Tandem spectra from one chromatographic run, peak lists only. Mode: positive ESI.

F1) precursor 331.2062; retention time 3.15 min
{pic 307.8669 / 2443, pic 293.0063 / 3664, pic 277.9827 / 2596, pic 266.0386 / 2596, pic 217.0045 / 2443, pic 215.1802 / 2138, pic 149.0585 / 10000, pic 112.9914 / 2138, pic 105.0232 / 3054, pic 100.1234 / 2672}

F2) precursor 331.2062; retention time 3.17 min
{pic 331.2096 / 10000, pic 308.1259 / 1175, pic 296.9583 / 847, pic 294.0248 / 792, pic 272.1840 / 874, pic 242.1483 / 738, pic 240.0913 / 956, pic 166.0807 / 874, pic 149.0570 / 1995, pic 112.0378 / 1147}

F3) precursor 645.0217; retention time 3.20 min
{pic 622.0118 / 8154, pic 560.8710 / 8421, pic 545.1379 / 8154, pic 531.9865 / 7893, pic 524.1852 / 7893, pic 501.0072 / 7631, pic 449.0940 / 8682, pic 331.9501 / 10000, pic 264.0306 / 9472, pic 103.0532 / 7893}

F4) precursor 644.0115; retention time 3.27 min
{pic 644.0115 / 10000, pic 641.3508 / 514, pic 641.0121 / 1188, pic 622.0220 / 818, pic 602.0336 / 674, pic 572.0259 / 995, pic 530.5809 / 674, pic 413.8740 / 770, pic 299.1599 / 498, pic 213.0063 / 578}

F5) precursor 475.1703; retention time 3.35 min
{pic 475.1701 / 3477, pic 300.1415 / 2488, pic 299.1398 / 10000, pic 272.1435 / 446, pic 271.1479 / 927, pic 239.1201 / 401, pic 226.1109 / 345, pic 225.1000 / 385, pic 223.1005 / 356, pic 212.1300 / 316}

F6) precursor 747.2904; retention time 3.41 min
{pic 723.0591 / 1212, pic 706.8646 / 1145, pic 591.9696 / 1010, pic 571.3599 / 1212, pic 451.1447 / 1111, pic 434.1861 / 2256, pic 433.1717 / 10000, pic 426.4589 / 1111, pic 239.1091 / 1145, pic 120.0803 / 1044}

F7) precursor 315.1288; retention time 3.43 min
{pic 302.9629 / 1388, pic 292.9102 / 978, pic 287.1428 / 2177, pic 286.9731 / 978, pic 278.0863 / 1010, pic 269.1313 / 1451, pic 255.1278 / 1104, pic 227.1185 / 1766, pic 149.0606 / 10000, pic 135.1147 / 1010}

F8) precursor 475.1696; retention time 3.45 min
{pic 475.1714 / 4561, pic 301.1457 / 602, pic 300.1421 / 1832, pic 299.1370 / 10000, pic 284.1225 / 728, pic 271.1440 / 643, pic 239.1152 / 853, pic 212.1279 / 615, pic 211.1256 / 699, pic 197.1096 / 643}

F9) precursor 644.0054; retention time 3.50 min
{pic 644.0128 / 10000, pic 641.2656 / 1335, pic 628.1187 / 592, pic 544.9582 / 611, pic 542.0128 / 611, pic 465.4677 / 706, pic 333.9477 / 611, pic 327.8840 / 725, pic 217.8940 / 649, pic 118.9955 / 592}

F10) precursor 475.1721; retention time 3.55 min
{pic 475.1707 / 4436, pic 300.1399 / 2661, pic 300.1119 / 722, pic 299.1381 / 10000, pic 284.1198 / 1068, pic 283.1187 / 662, pic 271.1415 / 767, pic 257.1266 / 812, pic 225.1039 / 646, pic 212.1247 / 963}

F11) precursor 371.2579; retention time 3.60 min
{pic 371.2592 / 10000, pic 369.3458 / 1815, pic 354.2463 / 2852, pic 353.2492 / 8521, pic 353.1811 / 1630, pic 352.0220 / 2260, pic 339.0070 / 2037, pic 329.7330 / 1888, pic 216.1471 / 1482, pic 183.1248 / 1482}

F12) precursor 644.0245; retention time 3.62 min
{pic 640.3450 / 8269, pic 475.9447 / 10000, pic 459.8371 / 6731, pic 403.9270 / 6731, pic 397.8331 / 6345, pic 333.1033 / 6153, pic 330.1491 / 5964, pic 267.1104 / 6153, pic 244.9647 / 6153, pic 165.0370 / 5771}

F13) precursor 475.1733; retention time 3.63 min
{pic 475.1747 / 3831, pic 300.1432 / 2218, pic 299.1377 / 10000, pic 299.0980 / 746, pic 271.1467 / 790, pic 240.1272 / 812, pic 239.1142 / 574, pic 225.1089 / 801, pic 189.7746 / 530, pic 183.0400 / 541}

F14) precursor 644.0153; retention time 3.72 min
{pic 644.0134 / 10000, pic 640.8699 / 1250, pic 602.0212 / 1675, pic 510.0347 / 875, pic 440.1476 / 950, pic 416.1771 / 850, pic 358.2443 / 950, pic 336.8767 / 775, pic 263.1057 / 775, pic 162.0975 / 900}

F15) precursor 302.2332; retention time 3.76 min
{pic 302.2300 / 10000, pic 249.2079 / 558, pic 249.0056 / 662, pic 243.1575 / 1080, pic 202.0063 / 558, pic 186.9529 / 645, pic 177.9550 / 592, pic 160.0934 / 453, pic 86.0319 / 488, pic 85.0276 / 1742}

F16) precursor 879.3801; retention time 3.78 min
{pic 879.3712 / 6177, pic 643.0264 / 1350, pic 616.2387 / 2759, pic 615.2324 / 3650, pic 440.1824 / 1982, pic 439.1893 / 4023, pic 324.0925 / 1954, pic 323.0925 / 4656, pic 178.0560 / 2673, pic 177.0567 / 10000}

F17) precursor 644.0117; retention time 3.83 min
{pic 644.0162 / 10000, pic 609.3752 / 1111, pic 552.1763 / 1196, pic 525.1185 / 912, pic 508.9787 / 1168, pic 433.3286 / 1254, pic 429.3316 / 1083, pic 415.3409 / 1339, pic 397.3015 / 883, pic 307.2344 / 1567}

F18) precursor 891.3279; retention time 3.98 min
{pic 891.3356 / 3474, pic 759.2904 / 1211, pic 585.2457 / 707, pic 584.2556 / 3994, pic 583.2532 / 10000, pic 538.1354 / 629, pic 300.1414 / 676, pic 299.1393 / 802, pic 298.1287 / 959, pic 297.1219 / 2610}

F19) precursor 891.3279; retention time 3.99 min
{pic 891.3286 / 8608, pic 759.2849 / 1124, pic 715.2898 / 728, pic 584.2595 / 2515, pic 583.2559 / 10000, pic 355.2631 / 791, pic 299.1444 / 807, pic 298.1231 / 934, pic 297.1246 / 6299, pic 271.1053 / 728}

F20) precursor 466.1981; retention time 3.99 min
{pic 466.1985 / 10000, pic 464.2902 / 1621, pic 451.1832 / 958, pic 423.1458 / 884, pic 391.1599 / 860, pic 378.1660 / 958, pic 318.1178 / 1155, pic 300.0546 / 958, pic 259.1046 / 884, pic 143.1056 / 983}

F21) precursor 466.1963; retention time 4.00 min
{pic 466.1956 / 10000, pic 463.3023 / 871, pic 451.1764 / 944, pic 406.1780 / 1016, pic 402.2157 / 908, pic 332.1322 / 871, pic 288.1368 / 798, pic 287.1378 / 925, pic 253.1988 / 1597, pic 133.0997 / 853}

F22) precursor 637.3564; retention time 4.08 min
{pic 637.3482 / 5469, pic 479.3425 / 1420, pic 462.3268 / 2054, pic 461.3227 / 10000, pic 316.9832 / 906, pic 290.8728 / 997, pic 281.1754 / 1752, pic 204.0869 / 1389, pic 188.1487 / 876, pic 149.0604 / 906}

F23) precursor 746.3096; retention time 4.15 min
{pic 746.3028 / 4136, pic 682.2590 / 1080, pic 584.2584 / 4043, pic 583.2540 / 10000, pic 520.1309 / 1049, pic 447.2222 / 1049, pic 436.1504 / 1080, pic 313.1208 / 1296, pic 299.1395 / 1204, pic 297.1214 / 8550}

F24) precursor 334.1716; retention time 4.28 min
{pic 334.1717 / 6484, pic 325.6708 / 4324, pic 325.1654 / 10000, pic 302.1125 / 4460, pic 298.1597 / 5269, pic 237.1578 / 8516, pic 201.1121 / 4460, pic 193.0528 / 5000, pic 133.0811 / 4324, pic 81.0687 / 6484}

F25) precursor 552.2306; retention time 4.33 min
{pic 552.2293 / 1683, pic 530.2130 / 3132, pic 529.2131 / 10000, pic 511.2027 / 5947, pic 493.1902 / 5518, pic 449.2590 / 1370, pic 431.2521 / 5322, pic 414.2418 / 2231, pic 413.2382 / 7749, pic 395.2271 / 3406}

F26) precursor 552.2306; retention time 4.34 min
{pic 530.2170 / 1960, pic 529.2141 / 10000, pic 512.2139 / 1472, pic 511.2062 / 3145, pic 494.1952 / 1549, pic 493.1955 / 2839, pic 431.2475 / 3738, pic 414.2417 / 1405, pic 413.2372 / 6445, pic 395.2248 / 2725}

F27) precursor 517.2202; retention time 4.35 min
{pic 517.2236 / 4670, pic 467.0088 / 818, pic 455.0784 / 792, pic 340.2890 / 923, pic 276.1747 / 897, pic 260.0785 / 897, pic 239.1455 / 897, pic 144.9314 / 1504, pic 142.9396 / 10000, pic 130.0694 / 871}

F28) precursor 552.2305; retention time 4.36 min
{pic 531.2241 / 1055, pic 530.2184 / 2522, pic 529.2142 / 10000, pic 512.2064 / 1199, pic 511.2029 / 3301, pic 493.1923 / 2749, pic 431.2475 / 1957, pic 414.2438 / 1626, pic 413.2365 / 6831, pic 395.2267 / 2832}

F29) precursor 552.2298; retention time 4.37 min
{pic 530.2198 / 2507, pic 529.2136 / 10000, pic 512.2040 / 1006, pic 511.2013 / 2952, pic 493.1928 / 2064, pic 449.2536 / 921, pic 431.2461 / 2927, pic 414.2440 / 1398, pic 413.2379 / 4070, pic 395.2257 / 1320}

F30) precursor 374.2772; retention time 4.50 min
{pic 374.2769 / 1348, pic 356.2661 / 3145, pic 355.2628 / 10000, pic 254.2035 / 626, pic 247.1685 / 574, pic 245.1533 / 893, pic 239.1795 / 1033, pic 213.1632 / 737, pic 159.1167 / 678, pic 145.1011 / 626}

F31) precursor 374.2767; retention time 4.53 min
{pic 374.2769 / 867, pic 356.2658 / 2903, pic 355.2629 / 10000, pic 337.2521 / 624, pic 254.2025 / 643, pic 245.1534 / 805, pic 239.1796 / 1035, pic 213.1638 / 650, pic 159.1164 / 583, pic 145.1015 / 584}

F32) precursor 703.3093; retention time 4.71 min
{pic 703.3127 / 10000, pic 644.0058 / 1146, pic 605.3387 / 1146, pic 583.3712 / 2676, pic 575.2682 / 1528, pic 367.3318 / 1306, pic 299.1275 / 1306, pic 160.9496 / 1210, pic 142.9398 / 1783, pic 135.1159 / 1210}

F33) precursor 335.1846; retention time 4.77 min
{pic 331.9398 / 7222, pic 316.1460 / 7778, pic 254.1555 / 10000, pic 240.1928 / 7778, pic 231.9447 / 8335, pic 230.9328 / 8613, pic 193.1458 / 8057, pic 193.1192 / 8887, pic 184.9441 / 8887, pic 98.9837 / 8335}

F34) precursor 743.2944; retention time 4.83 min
{pic 743.2858 / 10000, pic 461.1860 / 2457, pic 458.1588 / 1582, pic 457.1598 / 7485, pic 300.1449 / 1638, pic 299.1409 / 8135, pic 287.1479 / 1497, pic 254.1391 / 1978, pic 239.1164 / 1610, pic 228.1235 / 1638}

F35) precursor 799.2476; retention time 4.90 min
{pic 645.2396 / 1339, pic 642.2368 / 2202, pic 641.2253 / 10000, pic 623.2161 / 3005, pic 361.1072 / 1370, pic 356.1046 / 3215, pic 355.0922 / 7056, pic 337.0857 / 4404, pic 300.1645 / 1608, pic 299.1416 / 1697}

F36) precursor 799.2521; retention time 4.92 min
{pic 642.2262 / 3218, pic 641.2296 / 10000, pic 641.1746 / 892, pic 623.2195 / 1395, pic 481.1017 / 795, pic 356.1029 / 1260, pic 355.0965 / 6880, pic 343.0921 / 872, pic 337.0854 / 2888, pic 299.1390 / 1531}

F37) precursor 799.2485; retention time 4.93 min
{pic 799.2404 / 866, pic 665.2370 / 1255, pic 642.2368 / 4849, pic 641.2267 / 10000, pic 624.2282 / 1017, pic 623.7285 / 866, pic 623.2091 / 1255, pic 356.0985 / 1904, pic 355.0934 / 8247, pic 337.0870 / 1732}

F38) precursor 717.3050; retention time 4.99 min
{pic 717.3082 / 488, pic 710.9171 / 535, pic 585.2745 / 1523, pic 494.9030 / 453, pic 432.1812 / 779, pic 431.1818 / 4780, pic 326.1756 / 488, pic 300.1426 / 1896, pic 299.1382 / 10000, pic 240.1319 / 1011}

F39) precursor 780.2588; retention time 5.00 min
{pic 675.1725 / 1672, pic 641.2359 / 2539, pic 607.2581 / 1832, pic 497.1600 / 1769, pic 475.1701 / 2058, pic 348.9755 / 1350, pic 337.0887 / 1576, pic 321.1152 / 3892, pic 309.1199 / 10000, pic 299.1383 / 5337}

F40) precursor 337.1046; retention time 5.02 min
{pic 337.1041 / 10000, pic 335.1612 / 388, pic 316.1523 / 433, pic 305.1521 / 274, pic 292.9467 / 274, pic 269.7597 / 513, pic 201.0185 / 410, pic 172.1017 / 308, pic 168.8005 / 456, pic 163.0421 / 388}

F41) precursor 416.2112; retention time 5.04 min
{pic 416.2136 / 343, pic 329.6908 / 393, pic 175.0571 / 329, pic 171.1300 / 293, pic 135.0783 / 1265, pic 129.0511 / 350, pic 120.0879 / 1007, pic 119.0857 / 10000, pic 119.0646 / 486, pic 117.8877 / 286}

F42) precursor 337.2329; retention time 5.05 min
{pic 337.2313 / 10000, pic 335.1491 / 1012, pic 331.2153 / 759, pic 323.0047 / 785, pic 319.0973 / 709, pic 267.1337 / 734, pic 265.1263 / 1392, pic 250.9377 / 759, pic 167.0093 / 684, pic 109.0629 / 911}

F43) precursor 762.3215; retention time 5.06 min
{pic 477.1789 / 350, pic 476.1763 / 1659, pic 475.1715 / 7739, pic 457.1627 / 267, pic 301.1443 / 318, pic 300.1420 / 1736, pic 299.1390 / 10000, pic 271.1431 / 379, pic 241.1335 / 630, pic 212.1276 / 307}

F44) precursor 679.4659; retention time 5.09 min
{pic 679.4614 / 10000, pic 614.3238 / 695, pic 559.7407 / 863, pic 538.5132 / 911, pic 408.3227 / 1007, pic 365.1263 / 743, pic 299.1380 / 935, pic 287.1043 / 695, pic 206.1315 / 720, pic 158.9106 / 671}

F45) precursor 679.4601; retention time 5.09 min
{pic 679.4551 / 10000, pic 677.4422 / 434, pic 676.5843 / 737, pic 600.1276 / 447, pic 557.0609 / 434, pic 501.3544 / 513, pic 383.0404 / 434, pic 345.1403 / 632, pic 99.9885 / 421, pic 97.0622 / 408}

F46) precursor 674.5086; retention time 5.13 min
{pic 674.5142 / 10000, pic 657.4723 / 3171, pic 487.3613 / 3984, pic 483.0501 / 3740, pic 463.0582 / 3171, pic 361.0765 / 2927, pic 333.0521 / 2847, pic 299.1367 / 4229, pic 227.1184 / 2847, pic 131.0696 / 2847}

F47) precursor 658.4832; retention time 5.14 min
{pic 515.0908 / 889, pic 425.3120 / 1019, pic 376.9904 / 868, pic 349.2642 / 955, pic 291.1777 / 868, pic 251.1820 / 911, pic 233.1734 / 2690, pic 175.1313 / 4468, pic 118.0932 / 846, pic 117.0911 / 10000}

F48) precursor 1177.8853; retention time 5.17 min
{pic 787.6006 / 389, pic 786.5962 / 1379, pic 785.5931 / 2678, pic 376.2924 / 237, pic 375.2891 / 955, pic 359.2856 / 324, pic 358.2822 / 2539, pic 357.2788 / 10000, pic 339.2685 / 326, pic 275.2002 / 241}

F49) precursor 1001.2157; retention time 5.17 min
{pic 805.0676 / 2230, pic 804.5678 / 2156, pic 611.9320 / 1904, pic 611.4292 / 2488, pic 450.2621 / 1863, pic 449.2571 / 5757, pic 431.2471 / 1920, pic 415.2812 / 6772, pic 358.2829 / 3359, pic 357.2795 / 10000}

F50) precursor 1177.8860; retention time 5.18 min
{pic 787.6027 / 371, pic 786.5970 / 1351, pic 785.5933 / 2588, pic 376.2921 / 226, pic 375.2897 / 999, pic 359.2842 / 325, pic 358.2825 / 2484, pic 357.2790 / 10000, pic 339.2676 / 331, pic 275.2006 / 228}

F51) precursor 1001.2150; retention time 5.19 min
{pic 805.5613 / 1259, pic 805.0692 / 1797, pic 804.5668 / 2028, pic 611.4291 / 1469, pic 449.2577 / 4043, pic 433.2938 / 1460, pic 431.2457 / 1329, pic 415.2805 / 3840, pic 358.2854 / 2251, pic 357.2794 / 10000}

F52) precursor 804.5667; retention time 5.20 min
{pic 450.2598 / 453, pic 449.2581 / 1852, pic 434.2959 / 736, pic 433.2952 / 4651, pic 431.2476 / 617, pic 416.2883 / 1862, pic 415.2823 / 10000, pic 410.3325 / 430, pic 358.2816 / 1317, pic 357.2787 / 4910}

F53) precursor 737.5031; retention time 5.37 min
{pic 737.5043 / 10000, pic 560.1828 / 486, pic 505.1248 / 583, pic 475.6511 / 499, pic 447.3141 / 458, pic 413.1721 / 569, pic 352.9874 / 458, pic 337.2059 / 458, pic 218.1278 / 444, pic 85.0277 / 444}

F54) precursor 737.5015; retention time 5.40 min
{pic 737.5021 / 10000, pic 733.3847 / 140, pic 717.1094 / 150, pic 699.5385 / 154, pic 503.1301 / 164, pic 392.0823 / 145, pic 278.9014 / 126, pic 272.1538 / 150, pic 176.9347 / 168, pic 116.0895 / 135}

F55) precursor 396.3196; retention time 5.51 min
{pic 394.2983 / 5200, pic 343.1504 / 3999, pic 326.9632 / 3733, pic 306.2815 / 3733, pic 305.1806 / 3733, pic 278.8951 / 4268, pic 177.0690 / 4399, pic 160.9880 / 5200, pic 95.0851 / 4666, pic 85.0313 / 10000}

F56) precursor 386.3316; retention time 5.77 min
{pic 367.3330 / 4739, pic 327.2469 / 3525, pic 303.2746 / 1849, pic 248.2430 / 1618, pic 231.2080 / 3871, pic 217.1939 / 2486, pic 215.1611 / 1734, pic 158.0834 / 2311, pic 107.0883 / 2543, pic 85.0275 / 10000}

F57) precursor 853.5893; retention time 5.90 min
{pic 853.5816 / 10000, pic 851.9647 / 537, pic 426.8098 / 468, pic 347.1467 / 520, pic 305.0302 / 468, pic 302.9160 / 520, pic 301.1142 / 468, pic 184.0696 / 745, pic 142.1196 / 520, pic 99.1166 / 520}

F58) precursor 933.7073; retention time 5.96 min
{pic 637.4796 / 757, pic 636.4624 / 3225, pic 635.4579 / 8672, pic 373.2275 / 1431, pic 356.2199 / 2061, pic 355.2153 / 10000, pic 338.2090 / 909, pic 337.2067 / 5137, pic 299.1400 / 1494, pic 261.0994 / 993}

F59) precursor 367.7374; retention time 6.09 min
{pic 331.2065 / 2837, pic 297.1661 / 4656, pic 286.1591 / 7964, pic 277.1523 / 7129, pic 275.1543 / 7998, pic 210.9662 / 3201, pic 184.0737 / 10000, pic 167.0453 / 5234, pic 112.9924 / 2910, pic 104.1076 / 6616}

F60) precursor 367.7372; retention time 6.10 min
{pic 293.1631 / 4417, pic 286.1626 / 6924, pic 277.1547 / 8921, pic 276.1576 / 1890, pic 275.1518 / 10000, pic 268.1548 / 2461, pic 258.0403 / 1846, pic 257.1447 / 4065, pic 184.0721 / 6440, pic 104.1048 / 3186}

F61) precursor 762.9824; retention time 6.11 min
{pic 762.9855 / 10000, pic 519.3288 / 1609, pic 518.3212 / 4319, pic 515.8170 / 3140, pic 515.3134 / 5239, pic 475.1776 / 2944, pic 459.2466 / 2944, pic 299.1379 / 4084, pic 184.0706 / 1868, pic 104.1087 / 5225}

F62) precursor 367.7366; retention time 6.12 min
{pic 331.2172 / 3525, pic 303.1436 / 2255, pic 286.1627 / 2869, pic 277.1530 / 10000, pic 275.1507 / 7520, pic 257.1405 / 1660, pic 184.0731 / 4160, pic 167.0429 / 2008, pic 154.9405 / 2069, pic 104.1074 / 3484}

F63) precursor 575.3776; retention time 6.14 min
{pic 575.3767 / 10000, pic 573.3523 / 395, pic 537.2850 / 389, pic 518.3130 / 383, pic 459.2527 / 717, pic 375.2028 / 525, pic 353.1977 / 432, pic 314.2803 / 383, pic 313.2717 / 1508, pic 104.1060 / 395}

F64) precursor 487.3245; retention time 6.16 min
{pic 487.3256 / 10000, pic 485.2852 / 1520, pic 453.5124 / 461, pic 428.9921 / 461, pic 413.3149 / 407, pic 371.2085 / 502, pic 256.7764 / 434, pic 225.0701 / 502, pic 174.0287 / 421, pic 140.0684 / 841}

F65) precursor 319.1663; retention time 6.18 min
{pic 319.1630 / 10000, pic 293.1576 / 2845, pic 278.0259 / 2647, pic 275.1622 / 2551, pic 258.0178 / 2551, pic 237.1210 / 2746, pic 188.1183 / 2942, pic 151.0603 / 2746, pic 137.1330 / 2942, pic 79.0562 / 3530}

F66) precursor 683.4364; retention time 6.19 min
{pic 683.4416 / 10000, pic 680.3665 / 865, pic 657.4592 / 769, pic 620.1832 / 769, pic 611.9532 / 769, pic 593.0988 / 841, pic 340.0670 / 865, pic 276.0938 / 1346, pic 239.0306 / 938, pic 159.0629 / 769}

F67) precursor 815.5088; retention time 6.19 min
{pic 815.5139 / 6187, pic 813.6868 / 3481, pic 811.5671 / 1028, pic 731.4013 / 554, pic 595.7541 / 570, pic 518.3219 / 3181, pic 347.1676 / 617, pic 185.0753 / 1250, pic 184.0731 / 10000, pic 104.1062 / 2373}

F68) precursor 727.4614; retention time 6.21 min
{pic 727.4612 / 10000, pic 724.4469 / 625, pic 641.3419 / 582, pic 478.3512 / 511, pic 418.6568 / 454, pic 400.7654 / 426, pic 347.1627 / 582, pic 277.0937 / 469, pic 213.1076 / 454, pic 213.0151 / 426}

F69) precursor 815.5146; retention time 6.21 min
{pic 815.5123 / 4978, pic 813.6802 / 1677, pic 796.0539 / 346, pic 518.3215 / 957, pic 518.2723 / 301, pic 496.3365 / 319, pic 459.2643 / 674, pic 185.0745 / 392, pic 184.0739 / 10000, pic 166.0632 / 401}

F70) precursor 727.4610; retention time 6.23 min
{pic 727.4641 / 10000, pic 725.3063 / 389, pic 707.4525 / 341, pic 668.6069 / 360, pic 552.0881 / 321, pic 403.1652 / 360, pic 315.2429 / 389, pic 173.0906 / 380, pic 104.1084 / 574, pic 76.0491 / 399}

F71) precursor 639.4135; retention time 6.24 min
{pic 639.4088 / 10000, pic 621.4274 / 281, pic 567.3181 / 289, pic 465.3196 / 281, pic 419.2296 / 311, pic 332.9051 / 281, pic 276.9172 / 334, pic 200.0981 / 417, pic 186.0881 / 395, pic 119.0857 / 387}

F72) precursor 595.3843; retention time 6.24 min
{pic 595.3833 / 10000, pic 570.0215 / 318, pic 509.2727 / 283, pic 313.2634 / 398, pic 313.1598 / 398, pic 265.0098 / 362, pic 239.1115 / 300, pic 203.1451 / 274, pic 187.0877 / 274, pic 174.0381 / 300}

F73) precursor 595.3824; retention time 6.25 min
{pic 595.3817 / 10000, pic 593.2780 / 216, pic 509.2795 / 201, pic 339.2868 / 365, pic 331.2315 / 247, pic 313.1510 / 262, pic 303.1588 / 170, pic 184.0728 / 201, pic 155.0671 / 185, pic 109.1077 / 170}

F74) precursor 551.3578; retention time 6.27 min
{pic 551.3590 / 10000, pic 549.3465 / 294, pic 549.1053 / 196, pic 537.0334 / 229, pic 465.2438 / 332, pic 352.6735 / 185, pic 288.1917 / 196, pic 276.1015 / 240, pic 199.0916 / 365, pic 142.0577 / 218}

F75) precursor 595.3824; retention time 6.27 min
{pic 595.3827 / 10000, pic 581.4599 / 245, pic 579.6627 / 231, pic 347.1750 / 225, pic 339.2915 / 218, pic 313.2807 / 225, pic 303.1625 / 231, pic 259.1224 / 278, pic 126.0257 / 218, pic 104.1067 / 476}

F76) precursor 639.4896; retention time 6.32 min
{pic 639.4899 / 8560, pic 377.2456 / 482, pic 376.2427 / 685, pic 375.2426 / 3086, pic 358.2331 / 2289, pic 357.2332 / 9111, pic 340.2258 / 2644, pic 339.2218 / 10000, pic 322.2186 / 543, pic 321.2104 / 1746}

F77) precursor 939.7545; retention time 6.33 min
{pic 641.4923 / 1241, pic 640.4978 / 3484, pic 639.4866 / 10000, pic 639.4003 / 912, pic 475.1765 / 1177, pic 375.2453 / 2466, pic 357.2320 / 5146, pic 340.2273 / 969, pic 339.2205 / 4155, pic 299.1409 / 1241}

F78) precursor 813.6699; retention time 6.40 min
{pic 806.4198 / 248, pic 678.9041 / 248, pic 519.7620 / 225, pic 506.3626 / 225, pic 437.2657 / 209, pic 264.2923 / 295, pic 185.0837 / 349, pic 184.0738 / 10000, pic 157.1439 / 217, pic 124.9977 / 574}

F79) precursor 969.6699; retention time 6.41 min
{pic 969.6749 / 10000, pic 655.3856 / 771, pic 630.6368 / 1127, pic 602.8848 / 891, pic 583.2478 / 891, pic 528.1863 / 771, pic 357.2572 / 712, pic 140.0688 / 742, pic 136.8510 / 1039, pic 104.1083 / 861}

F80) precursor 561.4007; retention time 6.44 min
{pic 561.3998 / 10000, pic 518.5644 / 1134, pic 510.3708 / 1031, pic 416.4004 / 1134, pic 366.0670 / 1100, pic 361.1648 / 1443, pic 209.0510 / 997, pic 203.9765 / 1100, pic 107.9676 / 1203, pic 89.0580 / 997}

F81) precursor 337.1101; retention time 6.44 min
{pic 302.0394 / 4241, pic 289.1729 / 10000, pic 289.1154 / 4089, pic 284.1162 / 4241, pic 279.2387 / 3938, pic 239.0330 / 3181, pic 222.1763 / 4241, pic 154.9399 / 2877, pic 85.1012 / 3786, pic 85.0311 / 3181}

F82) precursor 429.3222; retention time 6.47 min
{pic 429.3206 / 10000, pic 427.3635 / 3992, pic 426.3586 / 1119, pic 395.0928 / 578, pic 356.2083 / 1026, pic 355.2104 / 1213, pic 313.1555 / 560, pic 292.8757 / 653, pic 127.0390 / 784, pic 85.0281 / 728}

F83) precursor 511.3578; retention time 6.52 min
{pic 511.3604 / 2539, pic 444.7736 / 370, pic 337.2727 / 452, pic 258.1147 / 605, pic 201.1629 / 497, pic 184.0727 / 10000, pic 142.0268 / 587, pic 104.1070 / 1788, pic 98.9836 / 361, pic 86.0979 / 352}

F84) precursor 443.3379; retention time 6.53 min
{pic 443.3346 / 10000, pic 417.1360 / 982, pic 296.1642 / 641, pic 289.0793 / 662, pic 285.2657 / 521, pic 217.1063 / 561, pic 193.0806 / 561, pic 181.1014 / 521, pic 165.0941 / 1423, pic 101.0722 / 721}

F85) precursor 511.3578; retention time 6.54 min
{pic 511.3583 / 4367, pic 492.3438 / 1147, pic 369.3506 / 978, pic 342.3056 / 826, pic 337.2770 / 1332, pic 209.0588 / 691, pic 184.0734 / 10000, pic 142.0241 / 978, pic 125.0015 / 910, pic 104.1063 / 3506}

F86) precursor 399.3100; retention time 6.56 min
{pic 399.3098 / 10000, pic 397.3009 / 1317, pic 370.8100 / 753, pic 333.9395 / 870, pic 314.9082 / 823, pic 266.9736 / 1224, pic 181.9653 / 776, pic 133.9889 / 847, pic 115.9657 / 1082, pic 85.0292 / 1129}

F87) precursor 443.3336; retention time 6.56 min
{pic 443.3340 / 10000, pic 426.8187 / 572, pic 404.9974 / 468, pic 321.2200 / 589, pic 320.3076 / 485, pic 299.1252 / 572, pic 117.0899 / 485, pic 113.9677 / 607, pic 106.0712 / 485, pic 100.0763 / 1005}

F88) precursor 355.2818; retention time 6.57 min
{pic 355.2806 / 10000, pic 338.3431 / 1300, pic 331.7094 / 756, pic 331.2969 / 898, pic 319.2486 / 662, pic 234.0062 / 638, pic 156.8678 / 828, pic 137.0614 / 662, pic 101.0434 / 615, pic 88.0410 / 615}

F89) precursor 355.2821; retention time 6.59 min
{pic 355.2808 / 10000, pic 331.2162 / 583, pic 308.9162 / 621, pic 287.9235 / 486, pic 274.8534 / 524, pic 237.0627 / 641, pic 213.0104 / 466, pic 176.0995 / 932, pic 121.0880 / 466, pic 102.0545 / 1107}

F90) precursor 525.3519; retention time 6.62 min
{pic 525.3506 / 10000, pic 522.3554 / 1925, pic 421.2735 / 1025, pic 360.3286 / 670, pic 354.2965 / 795, pic 341.3039 / 1715, pic 292.9037 / 941, pic 184.0712 / 3809, pic 104.1018 / 732, pic 89.0664 / 920}

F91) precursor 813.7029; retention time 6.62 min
{pic 811.6067 / 340, pic 771.6074 / 242, pic 612.6058 / 294, pic 552.5283 / 324, pic 292.9313 / 287, pic 272.9270 / 287, pic 263.0825 / 226, pic 185.0779 / 709, pic 184.0737 / 10000, pic 109.1018 / 249}

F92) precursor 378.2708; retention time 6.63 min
{pic 293.3034 / 4707, pic 270.2235 / 4410, pic 227.0548 / 3971, pic 210.9719 / 3382, pic 175.1457 / 4707, pic 163.0864 / 4410, pic 117.0731 / 3675, pic 107.0871 / 10000, pic 95.0841 / 4117, pic 89.0619 / 4410}

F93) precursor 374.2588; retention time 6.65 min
{pic 374.2630 / 10000, pic 355.2087 / 3933, pic 337.2094 / 6294, pic 337.0460 / 3708, pic 281.1443 / 5171, pic 263.2341 / 4382, pic 245.2279 / 5620, pic 197.1190 / 4270, pic 167.0199 / 3596, pic 137.1189 / 4719}

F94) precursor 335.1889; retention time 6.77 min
{pic 335.1849 / 4043, pic 333.1508 / 10000, pic 318.2035 / 2979, pic 222.0179 / 2340, pic 189.0054 / 2659, pic 185.0452 / 2874, pic 169.9011 / 3086, pic 153.0251 / 3403, pic 139.1131 / 2340, pic 135.1147 / 3086}

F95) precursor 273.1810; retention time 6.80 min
{pic 273.1814 / 10000, pic 254.2470 / 409, pic 231.2222 / 518, pic 229.2155 / 648, pic 219.9790 / 309, pic 213.2108 / 588, pic 191.1824 / 419, pic 182.1039 / 379, pic 109.1006 / 329, pic 81.0717 / 259}

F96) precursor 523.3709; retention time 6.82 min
{pic 523.3725 / 7256, pic 521.2700 / 673, pic 520.2574 / 1432, pic 372.7489 / 470, pic 341.3027 / 1432, pic 291.1896 / 555, pic 274.1809 / 1443, pic 273.1808 / 8086, pic 185.0732 / 919, pic 184.0726 / 10000}

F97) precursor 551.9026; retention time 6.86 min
{pic 474.5327 / 8185, pic 364.0912 / 8409, pic 307.7743 / 8409, pic 303.1736 / 10000, pic 298.6894 / 6364, pic 298.3506 / 9093, pic 296.1113 / 8185, pic 227.7980 / 6594, pic 227.2011 / 7272, pic 124.9999 / 6137}

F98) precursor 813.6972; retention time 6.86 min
{pic 303.1870 / 227, pic 264.2651 / 270, pic 185.0812 / 393, pic 184.0732 / 10000, pic 125.0014 / 341}

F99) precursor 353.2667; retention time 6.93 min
{pic 353.2665 / 10000, pic 338.3339 / 603, pic 313.2570 / 512, pic 291.2163 / 567, pic 241.0821 / 731, pic 228.0364 / 493, pic 210.0838 / 804, pic 153.0950 / 585, pic 93.0376 / 493, pic 75.0269 / 512}

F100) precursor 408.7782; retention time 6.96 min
{pic 311.1830 / 1542, pic 291.1735 / 10000, pic 290.8867 / 1682, pic 264.2733 / 1776, pic 240.1043 / 2756, pic 216.9693 / 1963, pic 210.9693 / 1823, pic 184.0733 / 5933, pic 158.0397 / 2617, pic 139.0310 / 1589}

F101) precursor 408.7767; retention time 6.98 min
{pic 360.2908 / 3979, pic 311.1969 / 3496, pic 299.6741 / 7959, pic 293.2216 / 3108, pic 291.1944 / 3884, pic 245.1468 / 3787, pic 198.9666 / 3203, pic 184.0732 / 10000, pic 120.0646 / 5049, pic 106.1195 / 3496}

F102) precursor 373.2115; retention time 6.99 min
{pic 373.2095 / 10000, pic 371.3061 / 763, pic 350.7644 / 1008, pic 315.0897 / 709, pic 313.2554 / 927, pic 258.1389 / 709, pic 223.1080 / 1035, pic 209.0563 / 681, pic 128.0631 / 681, pic 125.1359 / 654}

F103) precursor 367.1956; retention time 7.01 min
{pic 367.1962 / 10000, pic 365.1362 / 2449, pic 309.2791 / 1138, pic 295.0695 / 1172, pic 265.0503 / 1138, pic 256.1012 / 1207, pic 209.0461 / 1793, pic 181.0644 / 1138, pic 174.0043 / 1517, pic 123.0398 / 1138}

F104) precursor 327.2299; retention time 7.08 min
{pic 327.2294 / 10000, pic 310.3141 / 680, pic 303.2735 / 504, pic 245.9587 / 526, pic 233.2230 / 461, pic 162.0151 / 417, pic 79.0568 / 461}

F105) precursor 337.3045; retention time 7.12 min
{pic 337.3087 / 10000, pic 265.2495 / 1524, pic 205.0147 / 1656, pic 197.0224 / 1854, pic 191.0437 / 1524, pic 116.9751 / 2251, pic 109.0978 / 4436, pic 96.8793 / 2185, pic 89.0569 / 1722, pic 80.9394 / 1788}

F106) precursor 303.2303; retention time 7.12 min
{pic 303.2293 / 10000, pic 301.1789 / 537, pic 265.1315 / 474, pic 175.1412 / 537, pic 147.1149 / 458, pic 135.1225 / 442, pic 104.1060 / 506, pic 91.0459 / 427, pic 86.0957 / 427, pic 85.1001 / 506}

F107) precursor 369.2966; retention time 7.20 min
{pic 369.2997 / 10000, pic 331.2700 / 955, pic 276.2069 / 618, pic 269.9918 / 646, pic 214.0254 / 983, pic 180.0686 / 674, pic 169.0092 / 787, pic 134.9976 / 703, pic 86.0608 / 590, pic 85.0331 / 1096}

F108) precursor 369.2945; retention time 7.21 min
{pic 367.2773 / 6367, pic 351.0758 / 10000, pic 325.1946 / 6670, pic 310.1857 / 6974, pic 208.8904 / 8181, pic 176.9268 / 6974, pic 145.0292 / 6367, pic 127.1437 / 6367, pic 115.0771 / 9090, pic 97.1029 / 7277}

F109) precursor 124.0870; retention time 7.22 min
{pic 124.0876 / 10000, pic 115.9620 / 515}

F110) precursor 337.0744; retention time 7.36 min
{pic 335.3090 / 3336, pic 335.2657 / 3175, pic 335.2285 / 5397, pic 171.1175 / 3336, pic 121.1015 / 10000, pic 80.9486 / 3017}

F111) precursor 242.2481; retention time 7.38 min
{pic 242.2498 / 10000, pic 224.2467 / 748}

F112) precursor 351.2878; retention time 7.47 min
{pic 351.2880 / 10000, pic 333.1048 / 274, pic 331.3090 / 698, pic 293.0824 / 399, pic 258.0187 / 287, pic 200.8787 / 274, pic 168.8573 / 324, pic 167.0351 / 312, pic 127.0995 / 312, pic 80.9814 / 262}

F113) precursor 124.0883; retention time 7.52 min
{pic 124.0875 / 10000, pic 84.0431 / 389, pic 80.0843 / 601}

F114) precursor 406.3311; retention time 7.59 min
{pic 406.3286 / 10000, pic 398.3399 / 1450, pic 360.3264 / 3394, pic 357.2194 / 958, pic 351.7612 / 907, pic 339.2198 / 1606, pic 186.8864 / 855, pic 184.0767 / 2747, pic 120.0671 / 881, pic 90.9787 / 699}

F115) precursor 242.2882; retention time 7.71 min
{pic 242.2857 / 10000, pic 184.8860 / 562, pic 179.9797 / 674, pic 155.1801 / 478, pic 136.0443 / 646, pic 115.9629 / 899, pic 85.1045 / 1658}

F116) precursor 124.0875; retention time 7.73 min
{pic 124.0868 / 10000, pic 119.9588 / 681, pic 107.0607 / 331}

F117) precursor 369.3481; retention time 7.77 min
{pic 369.3500 / 10000, pic 367.2171 / 1149, pic 367.1577 / 1317, pic 258.2327 / 1081, pic 208.2247 / 1621, pic 189.1629 / 1554, pic 187.1458 / 1047, pic 165.1632 / 1757, pic 149.1335 / 1453, pic 95.0855 / 1149}

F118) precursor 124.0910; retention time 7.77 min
{pic 116.9681 / 10000}

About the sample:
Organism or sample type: Homo sapiens
Acquired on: impact
Clinical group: healthy
Material: feces
Method: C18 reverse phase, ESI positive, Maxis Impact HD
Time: day 0
Extract: ethanol-water (9:1)
Project: Malawi Legume Study
Keywords: Stool, metabolomics
